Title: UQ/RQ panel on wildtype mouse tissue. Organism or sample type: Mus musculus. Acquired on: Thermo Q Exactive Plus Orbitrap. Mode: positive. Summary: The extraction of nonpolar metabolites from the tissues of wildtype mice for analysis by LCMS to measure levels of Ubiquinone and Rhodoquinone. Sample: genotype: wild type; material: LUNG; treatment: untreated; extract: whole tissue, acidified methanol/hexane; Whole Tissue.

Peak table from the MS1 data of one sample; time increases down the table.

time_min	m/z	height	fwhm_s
4.55	750.669	3.9e4	5
4.55	980.278	3.2e4	14
4.55	688.517	3.1e4	8
4.55	652.618	2.4e4	6
4.55	641.454	2.3e4	5
4.56	607.472	6.1e4	5
4.56	680.613	4.7e4	7
4.56	764.681	4.7e4	9
4.56	668.529	4.5e4	4
4.56	696.469	3.3e4	4
4.56	980.291	3.2e4	8
4.56	752.662	3.0e4	4
4.56	724.647	2.5e4	4
4.56	697.482	2.4e4	4
4.57	608.494	4.8e4	4
4.57	706.628	3.3e4	6
4.57	754.630	2.6e4	7
4.57	966.776	2.3e4	5
4.58	671.461	5.8e4	33
4.58	798.677	5.2e4	3
4.58	906.655	4.1e4	4
4.58	972.755	3.8e4	9
4.58	765.516	3.4e4	7
4.58	622.398	3.2e4	6
4.58	978.783	3.1e4	3
4.58	684.386	3.0e4	41
4.59	799.561	5.8e4	4
4.59	877.573	5.3e4	12
4.59	906.642	5.2e4	10
4.59	947.663	5.2e4	8
4.59	950.650	5.2e4	6
4.59	995.676	4.8e4	6
4.59	737.472	4.3e4	3
4.59	833.554	4.2e4	4
4.59	970.735	3.9e4	6
4.59	631.531	3.8e4	4
4.59	627.395	3.8e4	60
4.59	729.525	3.2e4	6
4.59	826.695	3.1e4	4
4.59	703.508	3.1e4	4
4.59	650.438	2.7e4	16
4.59	744.593	2.7e4	4
4.59	606.405	2.6e4	17
4.59	795.534	2.6e4	6
4.59	663.583	2.3e4	5
4.59	617.414	2.3e4	4
4.60	960.774	6.0e4	3
4.60	822.723	4.4e4	4
4.60	627.603	4.4e4	6
4.60	890.754	3.1e4	6
4.60	746.545	2.9e4	9
4.60	688.608	2.4e4	4
4.61	720.639	3.7e4	4
4.61	816.655	3.2e4	9
4.61	715.588	2.4e4	5
4.62	969.731	4.5e4	6
4.62	646.614	3.7e4	8
4.62	716.548	3.1e4	14
4.62	981.679	2.7e4	10
4.62	780.676	2.4e4	4
4.63	702.544	4.5e4	5
4.63	631.469	3.1e4	4
4.63	720.528	3.1e4	4
4.63	616.480	2.7e4	4
4.63	768.621	2.7e4	4
4.64	843.693	4.1e4	6
4.64	722.650	3.0e4	2
4.64	691.508	2.9e4	3
4.64	987.745	2.4e4	16
4.65	815.642	5.5e4	11
4.65	805.566	3.6e4	12
4.65	851.585	3.3e4	4
4.65	956.741	3.2e4	7
4.66	618.563	6.5e4	3
4.66	676.618	5.3e4	5
4.66	789.518	3.8e4	12
4.66	948.754	3.2e4	7
4.66	677.609	3.1e4	6
4.66	651.548	3.1e4	5
4.66	625.480	2.5e4	2
4.67	766.531	6.6e4	5
4.67	834.573	4.8e4	9
4.67	859.673	4.7e4	9
4.67	600.614	4.7e4	6
4.67	633.436	4.4e4	17
4.67	903.591	4.4e4	6
4.67	965.670	4.3e4	6
4.67	833.433	4.1e4	14
4.67	829.613	4.1e4	6
4.67	758.464	3.9e4	30
4.67	767.499	3.8e4	13
4.67	798.653	3.7e4	6
4.67	605.525	3.7e4	4
4.67	622.432	3.0e4	14
4.67	787.462	2.9e4	2
4.67	779.562	2.9e4	10
4.67	808.560	2.6e4	10
4.67	983.654	2.4e4	10
4.67	815.525	2.4e4	4
4.68	796.374	6.9e4	3
4.68	721.498	6.8e4	6
4.68	940.744	6.4e4	6
4.68	850.660	6.3e4	3
4.68	924.633	5.0e4	15
4.68	809.378	4.8e4	3
4.68	784.569	4.7e4	7
4.68	811.582	4.5e4	6
4.68	836.717	3.7e4	16
4.68	794.561	3.7e4	6
4.68	960.721	3.4e4	16
4.68	890.641	3.1e4	12
4.68	854.591	2.8e4	4
4.69	942.728	5.2e4	35
4.69	847.616	5.2e4	6
4.69	862.629	5.0e4	6
4.69	680.722	4.6e4	2
4.69	662.441	4.0e4	7
4.69	790.552	3.9e4	14
4.69	780.550	3.7e4	7
4.69	806.572	3.7e4	9
4.69	772.520	3.1e4	4
4.69	745.515	3.1e4	3
4.69	715.444	2.7e4	25
4.69	702.620	2.4e4	3
4.70	995.673	5.1e4	14
4.70	864.615	4.8e4	5
4.70	969.701	4.7e4	4
4.70	950.655	4.7e4	6
4.70	955.739	4.3e4	10
4.70	682.954	4.3e4	3
4.70	973.730	4.3e4	14
4.70	778.561	4.3e4	20
4.70	851.599	4.2e4	7
4.70	807.551	4.1e4	14
4.70	706.503	3.7e4	7
4.70	979.686	3.5e4	9
4.70	905.504	3.4e4	12
4.70	756.535	3.4e4	7
4.70	795.534	3.2e4	10
4.70	708.768	3.0e4	4
4.70	634.654	3.0e4	13
4.70	781.618	2.9e4	9
4.70	875.630	2.7e4	10
4.70	840.545	2.6e4	9
4.70	824.668	2.5e4	3
4.70	768.600	2.5e4	7
4.70	874.634	2.4e4	15
4.71	775.430	6.4e4	25
4.71	794.684	6.3e4	7
4.71	675.501	5.9e4	23
4.71	828.671	5.1e4	10
4.71	616.602	4.9e4	6
4.71	959.714	4.7e4	25
4.71	853.581	3.7e4	6
4.71	846.622	3.6e4	68
4.71	601.518	3.5e4	4
4.71	859.533	3.3e4	31
4.71	994.665	3.1e4	24
4.71	637.536	2.6e4	5
4.71	744.573	2.5e4	4
4.71	614.478	2.5e4	23
4.71	904.739	2.3e4	4
4.72	958.735	2.5e4	6
4.72	816.665	2.4e4	15
4.74	690.629	6.2e4	5
4.74	930.731	4.5e4	9
4.74	658.606	3.6e4	5
4.74	661.433	3.5e4	4
4.76	810.587	4.9e4	13
4.76	624.600	4.8e4	10
4.76	648.474	3.4e4	4
4.76	728.586	3.4e4	7
4.76	809.535	3.3e4	3
4.76	797.664	3.1e4	2
4.76	789.507	2.8e4	4
4.76	756.625	2.5e4	2
4.76	695.580	2.3e4	6
4.76	706.482	2.3e4	12
4.76	722.656	2.3e4	10
4.77	683.364	6.6e4	4
4.77	608.502	5.5e4	4
4.77	751.507	5.0e4	9
4.77	748.681	4.2e4	6
4.77	961.718	4.1e4	12
4.77	971.751	4.1e4	20
4.77	617.501	4.0e4	25
4.77	662.444	3.7e4	24
4.77	631.525	2.9e4	11
4.77	659.521	2.9e4	6
4.77	609.593	2.4e4	4
4.77	852.728	2.3e4	12
4.78	635.412	6.4e4	81
4.78	829.626	4.1e4	5
4.78	601.528	3.6e4	4
4.78	827.601	3.4e4	3
4.78	723.482	3.3e4	5
4.78	674.492	3.2e4	6
4.78	962.736	3.0e4	15
4.78	642.597	2.3e4	2
4.79	899.702	6.5e4	6
4.79	616.590	5.5e4	8
4.79	748.531	5.2e4	81
4.79	684.565	4.8e4	4
4.79	859.708	4.5e4	8
4.79	872.749	3.9e4	12
4.79	703.536	3.7e4	9
4.79	813.584	2.7e4	5
4.79	879.759	2.6e4	4
4.80	739.498	4.6e4	3
4.80	802.607	4.4e4	22
4.80	833.416	3.9e4	7
4.80	691.487	3.3e4	20
4.80	780.561	2.3e4	6
4.81	840.694	5.0e4	12
4.81	769.603	4.4e4	14
4.81	930.710	4.3e4	19
4.81	784.580	3.7e4	18
4.81	965.684	3.7e4	6
4.81	688.519	3.5e4	17
4.81	755.561	3.2e4	17
4.81	979.698	3.1e4	9
4.81	990.723	3.0e4	11
4.81	848.752	3.0e4	6
4.81	699.507	2.6e4	18
4.81	618.416	2.6e4	8
4.81	974.733	2.5e4	25
4.81	650.430	2.5e4	15
4.81	672.521	2.4e4	3
4.81	726.587	2.3e4	4
4.82	853.608	3.3e4	6
4.82	672.627	3.0e4	6
4.82	651.550	2.6e4	6
4.82	996.681	2.5e4	20
4.83	861.638	5.8e4	14
4.83	666.464	3.4e4	6
4.83	608.594	2.9e4	9
4.83	797.643	2.8e4	9
4.83	815.540	2.6e4	11
4.83	619.525	2.5e4	7
4.84	785.565	6.6e4	9
4.84	901.686	5.3e4	7
4.84	704.640	5.0e4	4
4.84	829.620	4.9e4	25
4.84	601.514	4.8e4	13
4.84	721.485	4.2e4	12
4.84	795.628	3.6e4	2
4.84	634.644	3.1e4	7
4.84	975.732	3.0e4	12
4.84	695.446	2.7e4	4
4.84	853.716	2.5e4	9
4.84	743.570	2.5e4	4
4.84	824.703	2.5e4	5
4.84	764.520	2.4e4	11
4.85	733.557	4.8e4	47
4.85	954.734	4.3e4	7
4.85	751.498	4.3e4	6
4.85	977.697	4.2e4	39
4.85	608.580	3.5e4	5
4.85	963.720	3.5e4	12
4.85	689.486	3.4e4	4
4.85	746.544	2.7e4	8
4.85	711.423	2.5e4	7
4.87	717.567	2.3e4	4
4.88	950.666	6.0e4	12
4.88	743.434	5.2e4	10
4.88	703.395	4.8e4	3
4.88	851.571	4.5e4	20
4.88	972.744	3.9e4	18
4.88	981.282	3.7e4	30
4.88	980.280	3.5e4	28
4.88	805.566	3.3e4	10
4.88	838.578	3.1e4	10
4.88	983.688	3.0e4	7
4.88	646.456	2.7e4	7
4.88	873.645	2.5e4	3
4.89	890.780	2.3e4	10
4.90	821.585	3.6e4	9
4.90	633.442	2.8e4	4
4.90	710.498	2.7e4	4
4.91	814.657	5.1e4	5
4.91	947.651	4.7e4	7
4.91	607.527	4.7e4	5
4.91	723.478	4.0e4	7
4.91	661.445	3.6e4	26
4.91	809.533	3.4e4	23
4.91	686.643	2.7e4	4
4.91	831.631	2.6e4	7
4.93	711.555	2.7e4	8
4.94	680.584	3.9e4	3
4.94	686.540	2.5e4	5
4.95	751.393	5.8e4	3
4.95	793.544	5.8e4	13
4.95	803.606	5.4e4	11
4.95	702.531	4.8e4	25
4.95	609.596	4.1e4	7
4.95	723.466	4.0e4	7
4.95	829.609	3.9e4	8
4.95	969.737	3.8e4	7
4.95	612.355	3.8e4	26
4.95	703.518	3.7e4	9
4.95	818.593	3.3e4	10
4.95	667.400	3.3e4	18
4.95	600.471	3.0e4	24
4.95	862.613	2.9e4	4
4.95	624.585	2.6e4	8
4.95	745.514	2.6e4	12
4.95	782.580	2.5e4	6
4.95	676.497	2.5e4	7
4.96	889.660	6.8e4	40
4.96	799.568	6.4e4	22
4.96	899.703	6.0e4	5
4.96	862.498	4.8e4	29
4.96	773.549	4.7e4	6
4.96	743.416	4.2e4	3
4.96	833.415	3.6e4	4
4.96	640.341	3.2e4	9
4.96	703.411	2.8e4	12
4.96	659.530	2.7e4	11
4.96	963.735	2.6e4	4
4.96	606.409	2.6e4	35
4.96	874.779	2.4e4	20
4.97	945.732	5.3e4	10
4.97	807.539	4.1e4	23
4.97	961.702	3.4e4	6
4.97	979.694	3.3e4	63
4.97	700.395	3.2e4	8
4.97	689.479	3.1e4	3
4.97	825.674	3.1e4	15
4.97	672.535	3.1e4	10
4.97	738.490	2.9e4	12
4.97	790.546	2.9e4	8
4.97	609.351	2.6e4	15
4.98	644.492	3.8e4	245
4.98	778.556	2.3e4	6
4.99	652.639	5.1e4	18
4.99	639.663	4.5e4	14
4.99	621.544	3.9e4	4
4.99	772.645	2.7e4	3
5.00	860.731	2.9e4	9
5.00	642.589	2.6e4	5
5.01	813.604	6.3e4	4
5.01	775.431	5.9e4	87
5.01	837.572	5.7e4	18
5.01	742.521	5.5e4	6
5.01	859.709	5.4e4	7
5.01	750.543	5.3e4	5
5.01	993.669	5.3e4	33
5.01	797.658	5.2e4	8
5.01	856.653	5.1e4	20
5.01	944.717	5.1e4	27
5.01	810.577	4.7e4	3
5.01	771.609	4.5e4	7
5.01	743.432	4.2e4	5
5.01	721.485	4.2e4	23
5.01	827.592	3.8e4	8
5.01	795.534	3.2e4	9
5.01	960.710	2.9e4	15
5.01	852.743	2.9e4	5
5.01	878.769	2.8e4	10
5.01	762.574	2.7e4	9
5.01	966.668	2.6e4	7
5.01	826.687	2.4e4	27
5.02	799.575	6.8e4	10
5.02	899.689	6.7e4	13
5.02	741.528	6.7e4	6
5.02	727.409	5.6e4	83
5.02	950.659	5.4e4	18
5.02	924.638	5.3e4	30
5.02	847.629	5.0e4	19
5.02	900.664	4.9e4	42
5.02	955.730	4.8e4	61
5.02	803.611	4.8e4	31
5.02	788.604	4.7e4	23
5.02	864.609	4.7e4	27
5.02	859.679	4.5e4	10
5.02	686.574	4.4e4	3
5.02	674.637	4.2e4	6
5.02	740.517	4.2e4	6
5.02	737.472	4.1e4	19
5.02	815.641	3.7e4	8
5.02	948.657	3.6e4	15
5.02	743.547	3.5e4	9
5.02	849.567	3.4e4	9
5.02	633.428	3.4e4	15
5.02	904.783	3.3e4	3
5.02	627.599	3.3e4	28
5.02	782.572	3.3e4	4
5.02	970.716	3.3e4	6
5.02	700.410	3.2e4	9
5.02	873.647	3.1e4	6
5.02	828.624	3.1e4	7
5.02	821.585	3.1e4	7
5.02	797.528	2.9e4	8
5.02	783.604	2.9e4	4
5.02	694.461	2.9e4	26
5.02	711.421	2.8e4	5
5.02	991.675	2.8e4	20
5.02	719.467	2.8e4	4
5.02	771.431	2.7e4	6
5.02	618.420	2.7e4	16
